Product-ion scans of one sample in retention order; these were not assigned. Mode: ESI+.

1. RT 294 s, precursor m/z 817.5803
n         m/e       rel_int
=============================
1         135.1191  29
2         159.1142  23
3         180.0998  23
4         213.1588  22
5         245.1468  29
6         259.2041  19
7         273.1767  24
8         279.2268  47
9         305.1827  20
10        319.2303  27
11        337.2451  84
12        338.2456  32
13        355.2566  1000
14        356.2624  279
15        357.2614  29
16        373.2676  947
17        374.2709  259
18        375.2688  47
19        391.2732  160
20        392.2803  51
21        411.0764  27
22        513.3006  31

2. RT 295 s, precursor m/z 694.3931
n         m/e       rel_int
=============================
1         121.1028  39
2         154.0442  39
3         167.0342  40
4         168.0967  57
5         180.0582  53
6         180.1007  59
7         213.1502  37
8         226.0794  39
9         243.1421  44
10        268.0938  107
11        286.1038  1000
12        287.1083  103
13        293.2021  40
14        305.1781  53
15        329.1005  36
16        330.1470  37
17        337.2483  50
18        373.2824  54
19        387.0528  36
20        418.1492  40
21        428.2458  49
22        673.2955  38

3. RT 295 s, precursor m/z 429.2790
n         m/e       rel_int
=============================
1         119.0835  107
2         135.1189  89
3         136.0374  133
4         147.0789  141
5         147.1187  104
6         161.1347  95
7         162.1283  202
8         180.0956  89
9         187.1096  220
10        191.0646  107
11        193.1203  98
12        201.1584  88
13        213.0904  120
14        231.1004  440
15        255.2052  167
16        273.2185  87
17        355.2448  90
18        391.1633  221
19        409.1683  118
20        414.3347  363
21        426.2900  86
22        429.2802  1000

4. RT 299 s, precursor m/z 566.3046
n         m/e       rel_int
=============================
1         108.0521  80
2         122.0260  103
3         130.0620  95
4         131.0868  71
5         137.0600  75
6         153.0457  79
7         180.1019  267
8         189.1190  70
9         193.1025  66
10        217.1246  96
11        244.1127  96
12        261.0966  72
13        273.1501  77
14        304.1438  65
15        311.1833  73
16        355.0779  66
17        512.2833  85
18        548.2964  592
19        549.2927  163
20        563.3713  68
21        564.3815  78
22        566.3011  1000

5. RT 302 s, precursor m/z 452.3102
n         m/e       rel_int
=============================
1         91.0562   36
2         110.0742  58
3         120.0816  59
4         123.0855  43
5         131.0796  37
6         147.1105  43
7         171.1158  39
8         173.1276  41
9         180.1008  1000
10        181.1041  97
11        197.0920  38
12        213.1053  48
13        237.0788  38
14        237.1119  37
15        267.2116  40
16        370.2960  38
17        379.2975  50
18        391.2849  44
19        406.3048  383
20        407.3049  118
21        408.3159  74
22        452.3141  245

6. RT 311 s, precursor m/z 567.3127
n         m/e       rel_int
=============================
1         107.0526  270
2         165.0642  190
3         180.1000  1000
4         185.1285  190
5         187.1455  190
6         194.1234  187
7         222.1181  195
8         229.0988  187
9         231.1739  187
10        263.1523  184
11        267.1156  201
12        283.2034  190
13        307.1432  204
14        321.1646  195
15        323.1435  230
16        348.1191  233
17        410.2887  198
18        508.2666  184
19        509.2722  221
20        531.2852  190
21        548.2939  463
22        549.2985  422

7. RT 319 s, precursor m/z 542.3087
n         m/e       rel_int
=============================
1         136.0380  34
2         236.0834  23
3         331.0668  145
4         335.2394  45
5         347.0607  21
6         349.0821  94
7         353.2441  23
8         375.0541  33
9         436.0923  32
10        449.0771  34
11        456.0767  52
12        464.0877  58
13        467.0841  43
14        482.0989  35
15        485.1006  48
16        488.2745  39
17        492.0790  275
18        500.1048  26
19        506.2864  19
20        507.2942  34
21        510.0915  1000
22        528.1011  733

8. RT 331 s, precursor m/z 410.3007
n         m/e       rel_int
=============================
1         105.0689  138
2         107.0841  101
3         122.0597  47
4         126.1268  55
5         136.0775  126
6         138.0885  155
7         147.0779  56
8         152.0411  59
9         161.1369  51
10        183.0762  47
11        187.1147  56
12        196.0830  58
13        197.0784  56
14        207.1359  49
15        217.0455  50
16        227.1821  51
17        243.1759  61
18        255.2095  55
19        263.0861  105
20        304.0582  64
21        305.0947  75
22        410.3040  1000

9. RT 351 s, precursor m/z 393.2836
n         m/e       rel_int
=============================
1         93.0684   31
2         123.0765  40
3         125.0727  33
4         126.0534  46
5         149.0215  56
6         169.0903  32
7         171.1128  29
8         175.1505  29
9         177.1023  42
10        209.1255  211
11        210.1301  61
12        218.1275  67
13        221.0461  35
14        261.1841  34
15        275.1723  45
16        292.1962  256
17        293.1894  122
18        302.1826  96
19        303.1947  34
20        333.1347  39
21        376.2548  1000
22        377.2606  228

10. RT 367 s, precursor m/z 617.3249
n         m/e       rel_int
=============================
1         91.0543   16
2         129.0679  28
3         131.0860  24
4         143.0842  68
5         155.0832  40
6         157.1011  180
7         158.1073  93
8         159.1118  21
9         167.0865  17
10        170.0938  24
11        181.1020  22
12        211.1356  32
13        213.1607  19
14        240.1732  1000
15        241.1757  178
16        258.1855  23
17        300.1941  138
18        301.1954  28
19        318.2040  19
20        360.2128  17
21        540.2811  39
22        562.2639  19

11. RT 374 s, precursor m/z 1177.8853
n         m/e       rel_int
=============================
1         321.2557  11
2         339.2609  23
3         357.2755  1000
4         358.2789  226
5         359.2818  38
6         375.2857  518
7         376.2877  139
8         393.2985  72
9         394.3017  13
10        749.5542  14
11        767.5740  88
12        768.5815  57
13        769.5806  12
14        785.5867  714
15        786.5920  309
16        787.5970  111
17        788.6044  12

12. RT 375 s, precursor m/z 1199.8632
n         m/e       rel_int
=============================
1         415.2790  1000
2         416.2825  297
3         417.2888  33
4         433.2913  157
5         434.2923  73
6         435.3036  10
7         456.3032  27
8         807.5714  859
9         808.5765  493
10        809.5799  114
11        810.5622  17

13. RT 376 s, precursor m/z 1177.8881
n         m/e       rel_int
=============================
1         339.2698  24
2         357.2772  1000
3         358.2798  260
4         359.2830  41
5         375.2876  502
6         376.2913  134
7         377.2936  18
8         393.2975  71
9         394.3005  20
10        749.5691  11
11        767.5776  102
12        768.5810  49
13        769.5913  16
14        785.5911  876
15        786.5928  456
16        787.5988  122
17        788.6077  18

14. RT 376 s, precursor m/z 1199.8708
n         m/e       rel_int
=============================
1         415.2785  1000
2         416.2800  261
3         417.2865  40
4         433.2878  190
5         434.2935  37
6         456.3046  14
7         807.5691  652
8         808.5750  326
9         809.5741  76
10        810.5803  18

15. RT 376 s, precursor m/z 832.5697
n         m/e       rel_int
=============================
1         173.0202  43
2         198.0542  23
3         216.0578  24
4         229.0458  22
5         268.2564  38
6         299.2568  505
7         300.2633  138
8         301.2603  35
9         357.2786  68
10        365.3152  65
11        379.2220  77
12        383.3320  32
13        384.3376  24
14        385.3196  23
15        401.3330  32
16        422.2646  285
17        423.2676  43
18        437.1904  50
19        437.2619  23
20        440.2745  1000
21        441.2790  137
22        443.2704  26

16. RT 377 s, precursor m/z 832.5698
n         m/e       rel_int
=============================
1         181.0939  38
2         216.0634  70
3         229.0454  53
4         268.2678  64
5         299.2557  729
6         300.2581  158
7         357.2743  103
8         365.3280  107
9         379.2175  57
10        383.3272  110
11        384.3360  74
12        385.3266  44
13        401.3423  45
14        422.2655  329
15        423.2735  80
16        437.1878  64
17        438.2265  39
18        439.2272  66
19        440.2737  1000
20        441.2801  368
21        442.2584  38
22        442.2864  36

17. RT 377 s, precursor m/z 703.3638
n         m/e       rel_int
=============================
1         105.0705  38
2         129.0737  124
3         143.0859  44
4         167.0845  41
5         169.0985  55
6         183.1136  77
7         184.1206  38
8         193.0767  58
9         195.0962  36
10        196.1107  52
11        266.1892  1000
12        267.1934  220
13        284.1971  82
14        308.1873  48
15        311.1423  38
16        326.2114  314
17        327.2090  44
18        357.2755  80
19        366.1913  36
20        573.4476  42
21        626.3146  41
22        701.3778  48

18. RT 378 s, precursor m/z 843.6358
n         m/e       rel_int
=============================
1         136.0384  51
2         226.1811  72
3         253.1920  106
4         308.1475  51
5         357.2812  164
6         358.2933  74
7         365.3176  66
8         379.2963  103
9         383.3471  77
10        397.3075  864
11        398.3095  207
12        399.1977  63
13        399.3286  51
14        415.2517  62
15        415.3206  1000
16        416.3221  172
17        417.3271  54
18        432.2626  99
19        451.2787  52
20        452.2068  74
21        452.2734  51
22        454.2058  77

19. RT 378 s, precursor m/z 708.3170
n         m/e       rel_int
=============================
1         105.0685  46
2         137.0994  40
3         158.0949  52
4         181.0822  60
5         184.1221  58
6         193.0817  61
7         211.0945  38
8         231.1749  42
9         266.1888  209
10        267.1902  111
11        292.0451  40
12        305.1468  50
13        326.2084  141
14        329.1513  41
15        335.1726  47
16        528.2463  49
17        588.2674  130
18        648.2928  429
19        649.3014  104
20        650.3112  51
21        706.4069  51
22        708.3152  1000

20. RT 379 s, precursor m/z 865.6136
n         m/e       rel_int
=============================
1         221.1158  68
2         242.9072  55
3         278.1120  57
4         321.2240  58
5         337.1096  69
6         385.2258  101
7         416.3219  72
8         417.2118  58
9         419.2029  72
10        429.2075  77
11        431.1854  86
12        435.2373  63
13        461.2454  60
14        469.3703  61
15        470.3077  60
16        472.2634  126
17        473.2407  118
18        473.3186  1000
19        474.3274  328
20        475.3093  58
21        505.2192  66
22        530.3102  68

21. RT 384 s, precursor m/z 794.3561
n         m/e       rel_int
=============================
1         122.0636  63
2         133.0909  52
3         219.1303  55
4         227.1206  69
5         229.1176  53
6         237.0060  51
7         259.2036  66
8         266.0759  54
9         280.1310  51
10        292.2001  86
11        293.2101  52
12        325.1484  58
13        337.1049  70
14        352.2264  63
15        364.2387  51
16        381.1307  82
17        436.2891  65
18        521.3403  59
19        525.2634  52
20        734.3246  157
21        735.3442  66
22        794.3513  1000

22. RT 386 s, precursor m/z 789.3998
n         m/e       rel_int
=============================
1         175.1305  241
2         180.0967  75
3         201.1453  96
4         233.1761  92
5         238.1613  101
6         275.1735  88
7         292.2039  1000
8         293.2051  278
9         299.1218  65
10        307.1433  67
11        310.2145  98
12        311.2094  95
13        337.1270  101
14        341.0904  71
15        352.2255  619
16        353.2275  204
17        389.1114  64
18        412.2457  284
19        413.2459  72
20        529.3384  71
21        550.3041  71
22        712.3596  64

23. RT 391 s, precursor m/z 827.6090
n         m/e       rel_int
=============================
1         211.2028  19
2         247.2395  10
3         252.2672  18
4         264.2643  15
5         265.2535  11
6         282.2762  1000
7         283.2813  198
8         284.2831  22
9         300.2857  446
10        301.2895  80
11        393.2543  14
12        492.2990  27

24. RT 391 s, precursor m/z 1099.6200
n         m/e       rel_int
=============================
1         271.2400  52
2         300.2902  148
3         511.3080  74
4         528.3308  68
5         567.3080  58
6         569.2724  57
7         570.2132  63
8         570.2776  63
9         572.2903  1000
10        572.3634  66
11        573.2953  584
12        574.3141  51
13        577.2964  68
14        590.2661  81
15        597.3395  51
16        644.2617  51
17        1097.4297 67

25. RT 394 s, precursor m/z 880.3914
n         m/e       rel_int
=============================
1         107.0883  47
2         108.0596  43
3         123.0428  40
4         165.0948  40
5         195.1213  41
6         222.9924  44
7         229.1196  42
8         253.1379  45
9         282.2779  57
10        295.1448  47
11        301.2938  50
12        319.2256  68
13        337.2541  42
14        378.2364  62
15        438.2611  70
16        479.2693  49
17        492.2920  50
18        533.3152  41
19        799.3853  49
20        820.3963  100
21        822.3654  43
22        880.3875  1000

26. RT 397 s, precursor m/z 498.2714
n         m/e       rel_int
=============================
1         97.0679   59
2         98.0990   57
3         98.9854   56
4         120.0954  57
5         124.9970  86
6         184.0717  1000
7         185.0650  68
8         211.0932  67
9         218.1175  49
10        253.1116  70
11        265.1124  45
12        290.1386  74
13        313.2721  179
14        327.2233  51
15        367.1605  48
16        399.2406  90
17        461.2377  539
18        462.2396  178
19        479.2508  952
20        480.2506  454
21        481.2593  55
22        498.2663  97

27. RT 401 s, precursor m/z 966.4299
n         m/e       rel_int
=============================
1         187.0007  49
2         207.1168  57
3         268.0744  59
4         349.2168  46
5         404.2573  65
6         422.1591  46
7         422.9890  71
8         437.2777  61
9         457.2263  45
10        464.2755  59
11        496.3345  77
12        510.2093  50
13        518.3181  347
14        519.3231  73
15        521.3218  53
16        524.3030  69
17        529.3046  45
18        585.3290  100
19        906.4015  113
20        963.5384  51
21        966.4331  1000

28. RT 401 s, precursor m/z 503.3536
n         m/e       rel_int
=============================
1         124.0367  41
2         130.9959  36
3         136.0817  51
4         147.1191  56
5         161.1265  37
6         164.0077  40
7         171.0796  41
8         184.0754  37
9         189.1225  56
10        191.1083  44
11        211.0958  50
12        236.1427  37
13        237.1153  43
14        245.1461  44
15        249.1461  40
16        256.1481  37
17        258.2744  42
18        262.0605  41
19        313.2711  51
20        321.0349  38
21        501.3726  38
22        503.3540  1000

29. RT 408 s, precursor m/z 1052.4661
n         m/e       rel_int
=============================
1         123.0433  70
2         123.1162  81
3         206.1090  60
4         233.1395  57
5         285.1621  81
6         429.2049  56
7         431.2676  71
8         495.2850  55
9         523.3134  55
10        569.2716  54
11        610.3511  55
12        616.3029  111
13        633.3550  55
14        701.4858  59
15        844.1641  63
16        969.4485  67
17        993.4525  68
18        1048.5197 65
19        1052.4617 1000

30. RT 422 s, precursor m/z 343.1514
n         m/e       rel_int
=============================
1         86.0978   34
2         95.0509   31
3         105.0343  1000
4         106.0380  113
5         113.0654  34
6         137.0605  26
7         148.1217  25
8         150.1351  21
9         163.0740  218
10        164.0802  32
11        176.1436  32
12        197.1146  23
13        277.0627  24

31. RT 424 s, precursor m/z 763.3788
n         m/e       rel_int
=============================
1         133.0838  45
2         149.0268  46
3         157.0885  49
4         197.0739  51
5         221.0500  68
6         223.1505  48
7         281.1905  46
8         289.1406  52
9         321.1446  179
10        365.1292  234
11        366.1354  63
12        369.1999  55
13        378.1734  44
14        401.1580  47
15        407.2609  49
16        419.2725  48
17        421.2298  1000
18        422.2342  409
19        423.2459  111
20        424.2277  63
21        531.3389  55
22        625.3025  57

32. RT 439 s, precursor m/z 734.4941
n         m/e       rel_int
=============================
1         123.0444  19
2         131.0843  18
3         149.1300  25
4         155.0795  17
5         177.1182  25
6         177.1602  25
7         184.0696  35
8         189.1634  28
9         209.1521  28
10        239.0803  16
11        263.1930  19
12        277.2183  21
13        279.1948  21
14        301.1351  120
15        302.1416  25
16        358.1949  1000
17        359.1987  141
18        359.2915  118
19        360.1984  32
20        380.2292  25
21        455.3120  58
22        701.4720  18

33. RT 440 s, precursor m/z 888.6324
n         m/e       rel_int
=============================
1         137.0547  10
2         154.0450  17
3         236.0814  13
4         323.2717  21
5         324.2714  17
6         330.1615  17
7         341.2788  136
8         342.2796  38
9         438.2544  11
10        454.2464  12
11        455.3070  52
12        456.3009  17
13        457.2531  14
14        494.3191  1000
15        495.3204  304
16        496.3267  47
17        497.3270  10
18        512.3304  559
19        513.3329  199
20        514.3416  17

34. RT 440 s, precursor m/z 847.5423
n         m/e       rel_int
=============================
1         136.0392  26
2         191.1418  32
3         236.0866  50
4         288.1153  24
5         323.2739  113
6         324.2665  27
7         330.1660  41
8         336.2133  579
9         337.2155  97
10        338.2253  35
11        341.2788  310
12        342.2809  70
13        358.1958  25
14        476.3110  21
15        494.3218  1000
16        495.3260  360
17        496.3342  92
18        512.3327  373
19        513.3314  73
20        514.3285  55
21        534.3028  41
22        535.3088  23

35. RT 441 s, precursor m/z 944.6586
n         m/e       rel_int
=============================
1         273.2172  77
2         274.2226  19
3         341.2794  11
4         358.2820  11
5         415.3148  138
6         416.2696  10
7         416.3216  56
8         417.3163  11
9         418.2884  19
10        433.3247  1000
11        434.3275  310
12        435.3359  31
13        494.3197  74
14        495.3284  37
15        512.3340  100
16        513.3381  24

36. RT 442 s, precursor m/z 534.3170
n         m/e       rel_int
=============================
1         104.1061  46
2         135.1152  33
3         137.0983  26
4         149.1310  27
5         163.0708  30
6         183.0682  24
7         184.0696  29
8         193.1168  26
9         275.0566  23
10        285.2215  24
11        297.1401  23
12        319.1843  26
13        346.1861  23
14        474.2672  33
15        475.2831  29
16        496.3194  27
17        516.2982  61
18        518.2941  23
19        518.3346  33
20        531.3818  24
21        532.3654  28
22        534.3121  1000

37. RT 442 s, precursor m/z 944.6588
n         m/e       rel_int
=============================
1         177.0965  11
2         255.2043  19
3         273.2173  62
4         274.2219  12
5         323.2649  20
6         341.2830  15
7         357.2885  19
8         415.3144  116
9         416.2806  13
10        416.3190  20
11        417.3347  18
12        418.2955  123
13        419.3027  18
14        432.2704  17
15        433.3284  1000
16        434.3318  323
17        435.3452  37
18        436.3075  19
19        494.3221  92
20        495.3266  40
21        512.3356  86
22        513.3301  19

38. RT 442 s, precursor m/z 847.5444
n         m/e       rel_int
=============================
1         95.0826   56
2         109.0981  58
3         154.0518  61
4         178.0795  58
5         190.1062  65
6         219.2011  58
7         304.1496  64
8         323.2730  182
9         336.2166  470
10        337.2156  208
11        339.1360  61
12        341.2828  182
13        376.3144  64
14        457.1839  58
15        494.3259  1000
16        495.3266  278
17        497.2411  59
18        512.3319  315
19        513.3373  113
20        534.3187  66
21        539.2914  77
22        783.3615  57

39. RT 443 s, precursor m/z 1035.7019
n         m/e       rel_int
=============================
1         184.0699  65
2         185.0781  29
3         227.0292  29
4         341.2775  42
5         341.3058  53
6         403.2857  37
7         416.1979  41
8         421.2537  37
9         422.2636  40
10        494.3216  43
11        506.3555  66
12        507.3581  46
13        510.3312  29
14        512.3368  48
15        523.3120  35
16        524.3670  1000
17        525.2870  93
18        525.3682  226
19        526.3066  219
20        526.3647  29
21        527.3093  45
22        565.2642  29

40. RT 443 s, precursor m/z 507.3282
n         m/e       rel_int
=============================
1         125.0673  66
2         133.1019  116
3         135.1176  155
4         145.1036  70
5         149.1318  121
6         152.0301  71
7         163.1452  89
8         173.0022  78
9         177.1269  75
10        184.0758  89
11        185.1453  71
12        192.0685  114
13        193.0840  93
14        201.1642  78
15        203.1049  66
16        217.1957  105
17        236.0908  191
18        286.1355  76
19        336.1252  77
20        341.2719  80
21        494.3260  178
22        507.3254  1000

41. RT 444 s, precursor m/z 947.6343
n         m/e       rel_int
=============================
1         136.0401  27
2         139.0780  19
3         154.0475  115
4         165.0736  20
5         191.0958  21
6         401.3259  18
7         415.2988  27
8         416.2814  28
9         418.2922  1000
10        419.2934  274
11        420.2950  44
12        432.2707  27
13        433.3271  124
14        434.3288  38
15        436.3035  182
16        437.2988  77
17        465.2743  23
18        494.3247  49
19        495.3310  34
20        496.3696  19
21        512.3301  25
22        517.2301  18

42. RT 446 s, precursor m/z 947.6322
n         m/e       rel_int
=============================
1         123.0391  42
2         154.0511  44
3         259.1589  46
4         293.1859  37
5         329.1646  43
6         341.3127  51
7         402.3753  41
8         418.2935  1000
9         419.2986  313
10        420.3093  51
11        433.3164  65
12        436.2963  260
13        437.2064  52
14        437.3126  83
15        438.1784  37
16        458.2873  45
17        479.7680  42
18        485.2070  51
19        494.3241  69
20        495.3219  69
21        499.3399  43
22        569.2650  40

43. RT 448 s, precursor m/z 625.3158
n         m/e       rel_int
=============================
1         137.0623  76
2         148.1208  76
3         155.0686  102
4         163.1089  83
5         171.0663  85
6         191.1046  1000
7         192.1124  190
8         209.1157  130
9         210.1279  90
10        251.1273  495
11        253.0992  80
12        265.1621  73
13        269.1390  113
14        278.1331  73
15        291.1251  79
16        293.1427  75
17        323.1394  87
18        323.2561  349
19        371.1658  91
20        372.1798  126
21        565.2980  68
22        625.3152  252

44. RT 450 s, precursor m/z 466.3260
n         m/e       rel_int
=============================
1         85.1042   15
2         93.0657   16
3         97.0893   17
4         98.0984   14
5         98.9839   53
6         127.0736  17
7         133.1032  17
8         138.0446  14
9         147.1181  16
10        151.0717  20
11        155.0085  36
12        163.1151  18
13        164.0370  15
14        193.0846  18
15        294.3118  1000
16        295.3205  205
17        312.3237  258
18        313.3253  47
19        391.1727  18
20        392.2833  32
21        448.3238  23
22        464.2952  31

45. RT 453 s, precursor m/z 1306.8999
n         m/e       rel_int
=============================
1         418.2922  1000
2         419.2981  228
3         420.2998  43
4         436.3024  948
5         437.3086  175
6         438.3030  32
7         439.3169  15
8         632.3206  10

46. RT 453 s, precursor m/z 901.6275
n         m/e       rel_int
=============================
1         153.0959  65
2         165.0916  46
3         197.0801  59
4         294.3150  45
5         311.1353  47
6         312.3239  53
7         313.3360  45
8         418.2920  579
9         419.2998  164
10        420.2931  104
11        423.2708  53
12        458.2776  109
13        460.2943  45
14        466.3269  1000
15        467.1802  51
16        467.2716  45
17        467.3249  277
18        468.3332  134
19        480.2749  50
20        537.3375  50
21        561.3328  45
22        580.3391  53

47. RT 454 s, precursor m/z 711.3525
n         m/e       rel_int
=============================
1         171.1130  115
2         173.0934  160
3         173.1342  163
4         199.1110  88
5         199.1510  82
6         217.1214  1000
7         218.1212  162
8         231.1408  95
9         235.1301  231
10        237.1095  87
11        267.1309  77
12        277.1399  153
13        295.1494  141
14        337.1559  98
15        355.1776  158
16        459.2916  90
17        539.2122  81
18        540.2228  77
19        591.3049  88
20        651.3297  123
21        652.3169  102
22        711.3553  261

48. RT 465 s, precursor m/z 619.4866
n         m/e       rel_int
=============================
1         107.0859  40
2         121.0591  50
3         123.0390  70
4         123.0771  58
5         135.1156  27
6         173.1252  28
7         193.0771  55
8         219.1057  28
9         228.2332  28
10        259.1633  39
11        265.1449  37
12        266.1614  30
13        287.1609  29
14        303.1323  31
15        321.2355  1000
16        322.2408  132
17        323.1355  49
18        325.1914  44
19        337.1580  28
20        367.1574  36
21        420.1313  32
22        476.3467  29

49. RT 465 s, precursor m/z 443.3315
n         m/e       rel_int
=============================
1         95.0863   38
2         107.0470  33
3         109.0984  59
4         110.0601  43
5         111.0791  44
6         119.0822  56
7         129.1132  33
8         137.0952  44
9         163.0686  37
10        163.1149  55
11        165.0887  165
12        171.1140  39
13        177.0882  39
14        181.1196  176
15        182.1239  40
16        183.0646  50
17        195.1277  33
18        208.1342  46
19        219.1452  33
20        231.0898  35
21        251.0892  34
22        443.3288  1000

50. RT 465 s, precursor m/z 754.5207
n         m/e       rel_int
=============================
1         97.1026   68
2         118.0839  88
3         123.0362  63
4         137.0575  77
5         193.0810  74
6         207.1006  82
7         257.1521  65
8         269.1245  64
9         273.1157  71
10        295.1539  101
11        311.2060  69
12        328.1542  61
13        340.2153  81
14        353.1637  86
15        378.1509  62
16        385.1832  61
17        456.2673  1000
18        457.2768  279
19        610.4493  63
20        751.3749  205
21        751.5308  65
22        752.3808  115

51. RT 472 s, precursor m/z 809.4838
n         m/e       rel_int
=============================
1         180.1013  502
2         184.0747  53
3         189.1348  61
4         209.0745  78
5         286.1301  79
6         297.1261  55
7         298.1307  68
8         303.1678  1000
9         304.1701  244
10        329.1526  51
11        336.1487  52
12        462.2061  117
13        465.2478  69
14        487.2955  50
15        489.3183  74
16        491.2252  50
17        501.3131  127
18        585.2640  75
19        586.2747  153
20        666.3955  108
21        691.3518  62
22        791.4753  182

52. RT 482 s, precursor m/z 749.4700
n         m/e       rel_int
=============================
1         109.0993  73
2         111.9285  64
3         113.0592  65
4         123.0819  79
5         157.0875  88
6         185.0509  69
7         215.0932  101
8         223.0932  73
9         249.1048  74
10        255.2105  63
11        280.2087  61
12        309.1281  81
13        345.1272  64
14        364.2444  295
15        385.1288  70
16        385.1799  66
17        386.2311  1000
18        387.1867  78
19        387.2346  311
20        517.2684  81
21        578.2708  75
22        582.4810  64

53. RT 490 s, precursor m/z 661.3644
n         m/e       rel_int
=============================
1         123.0465  59
2         136.1209  55
3         181.0805  88
4         221.1602  50
5         236.1261  50
6         237.1025  95
7         251.0843  61
8         253.0999  61
9         263.0457  49
10        269.2084  55
11        281.1373  92
12        305.2482  48
13        341.1661  71
14        401.2079  68
15        601.3508  84
16        624.3383  86
17        625.3386  85
18        642.3511  1000
19        643.3535  386
20        644.3586  133
21        659.4538  67
22        661.3668  512

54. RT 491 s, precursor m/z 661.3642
n         m/e       rel_int
=============================
1         100.0802  57
2         124.0419  41
3         145.0992  49
4         210.0856  44
5         211.0921  48
6         213.1405  61
7         237.1086  64
8         247.1210  46
9         254.0709  43
10        300.2426  42
11        310.1322  45
12        312.1496  44
13        337.1976  66
14        385.1631  67
15        477.2379  48
16        624.3453  230
17        625.3397  150
18        642.3478  1000
19        643.3532  501
20        644.3570  66
21        659.3853  58
22        661.3625  752

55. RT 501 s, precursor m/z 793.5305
n         m/e       rel_int
=============================
1         136.0393  114
2         154.0499  124
3         165.1632  32
4         245.2262  49
5         261.2130  32
6         263.2294  51
7         264.1196  42
8         278.1320  65
9         292.1461  33
10        293.1600  33
11        320.1818  73
12        321.1965  35
13        334.2008  63
14        348.2138  38
15        360.2482  50
16        374.2281  31
17        378.2585  1000
18        379.2659  284
19        380.2539  38
20        416.2721  311
21        417.2812  130
22        460.2365  51

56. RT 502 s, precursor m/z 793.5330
n         m/e       rel_int
=============================
1         136.0380  172
2         137.0553  30
3         139.1133  30
4         154.0486  192
5         163.1500  41
6         221.2338  30
7         223.0931  41
8         245.2233  38
9         263.2303  64
10        264.1203  41
11        264.2430  46
12        278.1335  63
13        307.1723  35
14        334.2063  38
15        347.2262  32
16        378.2621  1000
17        379.2670  202
18        380.2647  37
19        398.2704  44
20        416.2216  32
21        416.2811  463
22        417.2792  206

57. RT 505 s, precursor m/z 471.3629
n         m/e       rel_int
=============================
1         111.0434  26
2         113.1014  23
3         123.0630  40
4         138.0797  27
5         149.0688  34
6         151.0737  42
7         165.0871  1000
8         166.0877  156
9         167.1015  66
10        180.0695  26
11        181.1180  543
12        182.1198  67
13        183.1184  25
14        222.0506  24
15        239.1534  36
16        253.0970  24
17        267.1151  25
18        292.3017  37
19        325.2321  166
20        359.1758  23
21        363.8001  24
22        469.3119  51

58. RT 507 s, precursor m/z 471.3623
n         m/e       rel_int
=============================
1         109.0454  29
2         123.0384  32
3         125.0231  44
4         136.0574  34
5         141.0896  32
6         151.0629  33
7         163.1123  35
8         165.0889  1000
9         166.0936  32
10        167.0983  35
11        168.1053  38
12        179.1029  62
13        181.0905  40
14        181.1189  462
15        185.1288  44
16        197.0718  31
17        217.1232  32
18        239.1639  33
19        240.1313  36
20        267.1298  38
21        325.2306  114
22        356.1812  31

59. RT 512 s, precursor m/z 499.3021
n         m/e       rel_int
=============================
1         107.0880  36
2         124.0907  40
3         137.0548  36
4         153.1263  40
5         165.0899  282
6         179.0667  44
7         181.1214  270
8         182.1282  37
9         195.1021  39
10        197.0775  64
11        208.1373  55
12        209.0855  35
13        221.1113  36
14        236.1281  122
15        237.1304  41
16        251.1272  57
17        277.1455  43
18        294.1873  39
19        311.1461  57
20        337.2716  50
21        497.2827  53
22        499.3038  1000

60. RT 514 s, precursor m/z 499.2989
n         m/e       rel_int
=============================
1         125.0256  93
2         133.1052  76
3         150.1255  54
4         153.0542  71
5         165.0857  171
6         176.0749  63
7         179.0672  99
8         179.0984  64
9         181.0854  134
10        181.1201  420
11        184.0446  68
12        208.1295  209
13        226.0447  61
14        236.1257  529
15        237.0690  66
16        247.1764  57
17        253.1001  55
18        254.1380  57
19        261.2214  51
20        277.1423  56
21        338.2687  55
22        499.2987  1000

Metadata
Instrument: maXis
Study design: Fecal sample LC-MS/MS data from patients with varying inflammatory bowel disease severity.
Run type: blank
Dataset: IBD Severity
Accession: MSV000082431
